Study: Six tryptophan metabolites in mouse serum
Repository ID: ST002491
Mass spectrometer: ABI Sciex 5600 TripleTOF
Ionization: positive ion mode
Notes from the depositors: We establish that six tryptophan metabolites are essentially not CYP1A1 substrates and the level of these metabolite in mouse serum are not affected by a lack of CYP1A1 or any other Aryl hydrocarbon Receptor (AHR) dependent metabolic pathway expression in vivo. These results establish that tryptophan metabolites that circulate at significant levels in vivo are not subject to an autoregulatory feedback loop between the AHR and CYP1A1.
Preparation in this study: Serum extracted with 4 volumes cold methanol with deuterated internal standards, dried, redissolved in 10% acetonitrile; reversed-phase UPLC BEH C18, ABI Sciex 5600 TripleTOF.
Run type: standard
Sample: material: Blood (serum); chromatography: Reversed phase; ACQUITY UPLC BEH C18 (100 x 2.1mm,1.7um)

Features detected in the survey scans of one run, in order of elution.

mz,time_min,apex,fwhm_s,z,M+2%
79.021,1.47,7.5e4,10,1,7
63.998,1.47,1.1e4,10,-,-
273.963,1.47,4.3e3,7,-,-
101.003,1.47,3.4e3,10,1,13
195.949,1.47,3.0e3,10,1,-
240.988,1.47,2.5e3,7,-,-
137.001,1.47,2.4e3,7,-,-
178.945,1.51,2.1e3,10,-,-
129.052,1.70,1.8e3,12,-,-
127.073,2.97,2.9e3,7,-,-
195.081,4.52,1.1e4,10,1,-
169.120,6.22,1.6e4,7,-,-
111.116,6.22,1.1e4,7,-,-
69.070,6.22,3.7e3,7,-,-
231.090,6.22,2.1e3,10,-,-
109.101,7.29,1.8e3,7,-,-
149.044,7.60,2.0e4,7,1,9
321.131,7.60,3.5e3,10,1,-
185.115,7.84,4.7e3,10,1,-
183.135,9.82,1.7e3,7,-,-
213.110,10.22,2.1e4,10,1,-
191.128,10.22,1.6e3,10,-,-
211.134,10.30,5.9e3,10,-,-
233.115,10.30,5.4e3,10,1,-
241.178,10.30,2.5e3,14,-,-
226.180,10.46,2.4e3,10,1,-
266.174,10.46,2.0e3,10,-,-
244.191,10.46,1.6e3,10,1,-
277.042,10.57,2.7e4,7,1,41
299.024,10.57,9.5e3,7,1,37
319.162,10.61,1.7e3,12,-,-
281.052,11.48,2.5e3,7,-,-
339.055,11.48,2.0e3,7,-,-
250.178,11.72,7.2e3,12,1,3
228.196,11.72,3.9e3,12,1,-
281.052,11.84,5.1e3,10,-,-
339.055,11.84,4.0e3,10,-,-
223.064,12.04,2.6e4,7,1,15
263.057,12.04,7.2e3,7,-,-
207.033,12.04,3.5e3,7,-,-
